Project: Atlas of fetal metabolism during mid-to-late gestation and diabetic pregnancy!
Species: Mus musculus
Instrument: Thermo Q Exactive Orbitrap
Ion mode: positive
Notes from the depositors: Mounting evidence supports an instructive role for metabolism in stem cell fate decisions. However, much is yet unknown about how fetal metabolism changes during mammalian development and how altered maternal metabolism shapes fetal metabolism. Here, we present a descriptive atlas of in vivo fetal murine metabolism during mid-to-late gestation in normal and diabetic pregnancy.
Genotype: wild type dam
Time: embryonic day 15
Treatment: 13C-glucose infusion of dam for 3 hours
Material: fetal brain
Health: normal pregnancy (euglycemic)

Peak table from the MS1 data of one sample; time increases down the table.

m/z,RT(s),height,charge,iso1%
400.181,295,9.1e4,-,-
418.138,295,9.1e4,-,-
307.043,295,7.5e4,-,-
217.118,295,6.5e4,-,-
176.139,295,5.1e4,-,-
201.196,295,4.1e4,-,-
131.053,295,3.4e4,-,-
184.064,295,2.6e4,-,-
124.097,295,2.3e4,-,-
84.081,295,2.1e4,-,-
113.054,295,2.0e4,-,-
150.077,298,1.9e5,-,-
118.092,298,1.7e5,-,-
243.052,298,1.7e5,-,-
118.077,298,1.5e5,-,-
118.093,298,1.2e5,-,-
194.022,298,5.2e4,-,-
227.063,298,5.2e4,-,-
150.046,298,4.7e4,-,-
354.147,298,4.6e4,-,-
150.084,298,4.3e4,-,-
188.042,298,2.3e4,-,-
118.095,301,1.8e5,-,-
150.065,301,1.5e5,-,-
118.105,301,1.2e5,-,-
341.135,301,1.1e5,1,27
119.016,301,9.4e4,-,-
136.042,301,8.4e4,-,-
118.065,301,8.3e4,-,-
118.096,301,7.8e4,-,-
205.087,301,6.1e4,-,-
205.174,301,6.1e4,-,-
205.107,301,6.0e4,-,-
176.128,301,4.9e4,-,-
375.201,301,4.9e4,-,-
393.175,301,4.5e4,-,-
129.066,301,3.6e4,-,-
249.060,301,3.2e4,-,-
336.191,301,3.1e4,-,-
188.002,301,2.7e4,-,-
380.190,301,2.5e4,-,-
143.072,301,2.0e4,-,-
734.561,301,1.9e4,-,-
146.060,304,2.4e5,-,-
144.080,304,1.6e5,-,-
150.108,304,1.0e5,-,-
170.060,304,6.7e4,-,-
218.113,304,6.2e4,-,-
336.176,304,5.1e4,-,-
308.159,304,4.9e4,-,-
372.150,304,4.6e4,-,-
288.191,304,2.6e4,-,-
196.080,304,2.5e4,-,-
205.082,307,1.8e5,1,15
118.066,307,8.1e4,-,-
245.016,307,6.6e4,-,-
138.038,307,5.4e4,-,-
106.050,307,4.3e4,-,-
443.228,307,3.5e4,-,-
354.132,307,2.9e4,-,-
188.098,307,2.8e4,-,-
409.172,307,2.8e4,-,-
207.159,307,2.7e4,-,-
171.137,307,2.7e4,-,-
310.175,307,2.7e4,-,-
246.133,307,2.3e4,-,-
275.159,307,2.3e4,-,-
467.042,307,1.7e4,-,-
215.102,307,1.6e4,-,-
245.160,310,1.9e5,1,11
146.081,310,1.1e5,-,-
147.076,310,1.0e5,-,-
258.108,310,1.0e5,-,-
150.037,310,9.3e4,-,-
159.091,310,9.2e4,-,-
139.050,310,9.1e4,-,-
138.072,310,8.6e4,-,-
206.094,310,6.1e4,-,-
184.071,310,6.0e4,-,-
201.083,310,5.5e4,-,-
205.063,310,5.4e4,-,-
138.013,310,4.9e4,-,-
199.063,310,4.6e4,-,-
428.079,310,4.2e4,-,-
191.055,310,4.1e4,-,-
182.048,310,3.9e4,-,-
509.115,310,3.8e4,-,-
212.108,310,3.7e4,-,-
406.181,310,3.4e4,-,-
656.147,310,3.3e4,-,-
165.031,310,2.6e4,-,-
208.092,310,2.3e4,-,-
206.066,310,2.0e4,-,-
326.010,310,1.5e4,-,-
261.144,313,1.5e5,-,-
239.008,313,1.1e5,-,-
256.165,313,9.6e4,-,-
645.105,313,7.6e4,-,-
200.977,313,6.9e4,-,-
327.007,313,6.7e4,-,-
201.022,313,6.6e4,-,-
301.011,313,6.2e4,-,-
431.063,313,6.2e4,-,-
119.070,313,5.7e4,-,-
483.118,313,5.7e4,-,-
322.052,313,5.4e4,-,-
509.041,313,5.3e4,-,-
232.094,313,4.9e4,-,-
410.123,313,4.8e4,-,-
501.055,313,4.5e4,-,-
201.086,313,4.3e4,-,-
623.122,313,3.9e4,-,-
439.052,313,3.0e4,-,-
308.144,313,2.7e4,-,-
353.191,313,2.5e4,-,-
512.098,313,2.5e4,-,-
543.233,313,2.4e4,-,-
134.100,313,2.4e4,-,-
159.076,313,1.9e4,-,-
301.150,313,1.8e4,-,-
371.157,316,1.3e5,-,-
192.159,316,1.2e5,-,-
279.029,316,1.0e5,-,-
445.060,316,8.9e4,-,-
261.084,316,6.8e4,-,-
197.058,316,6.4e4,-,-
138.098,316,6.1e4,-,-
295.128,316,5.4e4,-,-
409.082,316,4.8e4,-,-
412.139,316,3.8e4,-,-
212.116,316,3.5e4,-,-
527.052,316,3.2e4,-,-
244.075,316,3.1e4,-,-
450.095,316,3.0e4,-,-
512.171,316,2.9e4,-,-
429.244,316,2.9e4,-,-
101.060,316,2.9e4,-,-
382.092,316,2.8e4,-,-
631.108,316,2.4e4,-,-
227.069,316,2.4e4,-,-
287.015,316,2.3e4,-,-
135.066,316,2.3e4,-,-
186.123,316,1.9e4,-,-
177.112,316,1.7e4,-,-
348.141,320,1.4e5,-,-
162.112,320,8.4e4,-,-
278.134,320,3.0e4,-,-
538.094,320,2.9e4,-,-
201.124,320,2.7e4,-,-
244.190,320,2.6e4,-,-
104.043,320,2.5e4,-,-
235.117,320,2.5e4,-,-
244.117,320,2.3e4,-,-
325.160,320,2.1e4,-,-
222.097,323,1.6e5,-,-
224.112,323,1.5e5,-,-
213.094,323,9.2e4,-,-
158.044,323,8.7e4,-,-
212.112,323,8.6e4,-,-
217.154,323,5.6e4,-,-
188.128,323,5.5e4,-,-
466.118,323,4.7e4,-,-
245.089,323,4.3e4,-,-
243.992,323,4.2e4,-,-
195.088,323,4.1e4,-,-
260.069,323,3.8e4,-,-
448.182,323,3.7e4,-,-
146.027,323,2.6e4,-,-
212.070,323,2.5e4,-,-
529.217,323,2.2e4,-,-
238.128,323,2.2e4,-,-
348.066,323,2.1e4,-,-
213.159,323,1.5e4,-,-
212.084,326,1.4e5,-,-
212.177,326,1.4e5,-,-
212.086,326,1.2e5,-,-
292.149,326,9.0e4,-,-
217.068,326,7.6e4,-,-
396.108,326,7.2e4,-,-
312.164,326,6.3e4,-,-
422.104,326,5.2e4,-,-
238.074,326,5.0e4,-,-
197.053,326,3.9e4,-,-
359.184,326,3.8e4,-,-
182.102,326,3.5e4,-,-
282.083,326,3.2e4,-,-
247.128,326,2.4e4,-,-
134.159,326,2.3e4,-,-
188.091,326,1.7e4,-,-
456.102,326,1.5e4,-,-
266.074,329,1.8e5,1,12
212.128,329,1.6e5,-,-
356.217,329,1.4e5,1,18
166.107,329,1.1e5,-,-
304.149,329,9.8e4,1,28
127.050,329,7.4e4,-,-
215.094,329,6.9e4,-,-
139.018,329,4.9e4,-,-
339.175,329,4.8e4,-,-
130.068,329,4.8e4,-,-
212.053,329,4.3e4,-,-
203.102,329,4.3e4,-,-
177.087,329,3.1e4,-,-
212.078,329,3.0e4,-,-
212.139,329,3.0e4,-,-
152.037,329,2.6e4,-,-
104.082,329,2.6e4,-,-
435.207,329,1.9e4,-,-
280.263,329,1.6e4,-,-
112.064,329,1.6e4,-,-
130.103,332,1.9e5,-,-
130.080,332,1.1e5,-,-
118.050,332,8.5e4,-,-
378.132,332,7.5e4,-,-
130.079,332,5.0e4,-,-
334.175,332,5.0e4,-,-
164.074,332,4.1e4,-,-
196.096,332,3.6e4,-,-
282.048,332,3.5e4,-,-
155.010,332,3.0e4,-,-
319.113,332,2.7e4,-,-
104.099,332,2.5e4,-,-
398.166,332,2.4e4,-,-
196.063,332,2.3e4,-,-
400.114,332,2.0e4,-,-
288.202,332,1.9e4,-,-
482.153,332,1.9e4,-,-
357.201,332,1.7e4,-,-
130.125,335,2.3e5,-,-
130.046,335,1.7e5,-,-
194.102,335,1.4e5,-,-
212.059,335,1.3e5,-,-
130.090,335,1.1e5,-,-
212.011,335,1.1e5,-,-
368.217,335,1.1e5,1,22
244.110,335,9.2e4,-,-
300.191,335,8.5e4,-,-
351.175,335,5.5e4,-,-
130.093,335,5.1e4,-,-
245.076,335,5.0e4,-,-
266.123,335,4.9e4,-,-
395.141,335,3.7e4,-,-
130.094,335,3.3e4,-,-
352.170,335,2.7e4,-,-
478.145,335,2.6e4,-,-
500.295,335,2.5e4,-,-
104.059,335,2.0e4,-,-
401.246,335,1.7e4,-,-
267.058,338,2.0e5,1,13
281.135,338,1.7e5,-,-
212.131,338,9.2e4,-,-
259.165,338,7.0e4,-,-
269.135,338,5.7e4,-,-
171.089,338,4.0e4,-,-
364.170,338,3.8e4,-,-
200.121,338,3.7e4,-,-
235.092,338,3.4e4,-,-
215.139,338,3.4e4,-,-
170.067,338,3.1e4,-,-
170.151,338,2.8e4,-,-
384.178,338,1.5e4,-,-
130.126,342,2.3e5,-,-
70.066,342,2.3e5,-,-
130.047,342,2.1e5,-,-
120.083,342,1.6e5,-,-
117.068,342,1.2e5,-,-
174.050,342,2.9e4,-,-
359.155,345,1.7e5,1,18
130.083,345,1.3e5,-,-
786.161,345,6.9e4,-,-
262.139,345,6.3e4,-,-
244.128,345,6.3e4,-,-
136.021,345,5.5e4,-,-
174.038,345,5.1e4,-,-
170.117,345,4.0e4,-,-
257.074,345,3.7e4,-,-
166.072,348,2.2e5,-,-
117.089,348,1.6e5,-,-
267.119,348,1.4e5,1,18
152.068,348,6.4e4,-,-
216.123,348,4.3e4,-,-
192.123,348,3.9e4,-,-
163.053,348,2.8e4,-,-
250.050,351,2.0e5,-,-
329.153,351,9.1e4,-,-
316.114,351,7.8e4,-,-
337.159,351,5.0e4,-,-
119.074,351,5.0e4,-,-
90.055,351,4.7e4,-,-
416.026,351,3.5e4,-,-
381.178,351,3.5e4,-,-
173.081,351,2.4e4,-,-
117.087,354,2.1e5,-,-
234.143,354,2.0e5,-,-
160.096,354,1.9e5,-,-
354.201,354,1.8e5,-,-
286.175,354,1.2e5,-,-
157.097,354,1.2e5,-,-
154.026,354,9.0e4,-,-
498.279,354,6.8e4,-,-
211.105,354,5.2e4,-,-
117.056,354,5.1e4,-,-
231.227,354,4.1e4,-,-
70.081,354,2.4e4,-,-
198.089,357,1.3e5,-,-
272.079,357,1.1e5,-,-
253.115,357,9.9e4,-,-
219.133,357,9.7e4,-,-
123.044,357,9.4e4,-,-
387.141,357,6.3e4,-,-
140.059,357,5.5e4,-,-
155.042,357,4.9e4,-,-
97.992,357,2.6e4,-,-
70.059,357,2.4e4,-,-
147.044,360,1.2e5,-,-
309.147,360,1.0e5,1,24
235.147,360,9.2e4,-,-
254.123,360,9.0e4,-,-
372.082,360,8.7e4,-,-
297.144,360,8.5e4,-,-
226.044,360,7.8e4,-,-
371.112,360,7.8e4,-,-
279.100,360,5.5e4,-,-
225.086,360,5.0e4,-,-
111.055,360,4.7e4,-,-
261.143,360,4.7e4,-,-
73.076,360,3.2e4,-,-
261.120,360,2.0e4,-,-
158.092,363,2.1e5,-,-
229.154,363,1.7e5,-,-
116.107,363,1.0e5,-,-
72.072,363,9.5e4,-,-
204.063,363,8.5e4,-,-
144.065,363,6.6e4,-,-
284.098,363,5.7e4,-,-
182.146,363,4.6e4,-,-
119.115,363,3.7e4,-,-
116.097,367,8.4e4,-,-
174.148,367,4.4e4,-,-
179.064,367,3.0e4,-,-
188.035,370,1.0e5,-,-
330.168,370,6.3e4,-,-
91.286,370,5.5e4,-,-
364.116,370,5.1e4,-,-
247.128,370,4.9e4,-,-
160.153,373,2.3e5,-,-
162.101,373,2.1e5,-,-
160.124,373,1.1e5,-,-
369.212,373,5.7e4,-,-
146.980,373,4.0e4,-,-
393.168,373,3.9e4,-,-
117.076,376,2.2e5,-,-
213.063,376,1.1e5,-,-
160.161,376,1.0e5,-,-
139.018,376,4.9e4,-,-
90.092,376,4.3e4,-,-
130.159,376,4.2e4,-,-
224.112,376,3.4e4,-,-
172.096,376,3.3e4,-,-
85.028,376,2.8e4,-,-
203.139,379,2.4e5,-,-
116.078,379,1.8e5,-,-
175.169,379,6.5e4,-,-
175.046,379,6.2e4,-,-
290.170,379,5.0e4,-,-
175.058,379,4.6e4,-,-
106.086,379,4.2e4,-,-
168.068,379,3.7e4,-,-
349.207,379,3.4e4,-,-
97.992,379,3.1e4,-,-
162.097,382,2.3e5,-,-
144.102,382,1.1e5,-,-
160.118,382,7.4e4,-,-
160.149,382,6.6e4,-,-
123.040,382,6.5e4,-,-
176.104,382,6.0e4,-,-
204.086,382,5.4e4,-,-
230.042,382,5.2e4,-,-
112.076,382,4.8e4,-,-
154.044,382,4.0e4,-,-
165.113,382,3.7e4,-,-
386.194,382,3.5e4,-,-
480.127,382,2.7e4,-,-
160.127,385,2.4e5,-,-
160.078,385,2.1e5,1,20
269.039,385,1.5e5,-,-
596.215,385,1.2e5,-,-
213.015,385,5.4e4,-,-
102.091,385,4.8e4,-,-
291.021,385,4.0e4,-,-
124.097,385,3.3e4,-,-
180.086,388,1.1e5,-,-
262.128,388,7.9e4,-,-
183.043,388,7.4e4,-,-
413.096,388,6.7e4,-,-
342.202,388,6.6e4,-,-
279.118,388,4.7e4,-,-
207.159,388,3.5e4,-,-
246.133,388,3.0e4,-,-
129.066,388,2.6e4,-,-
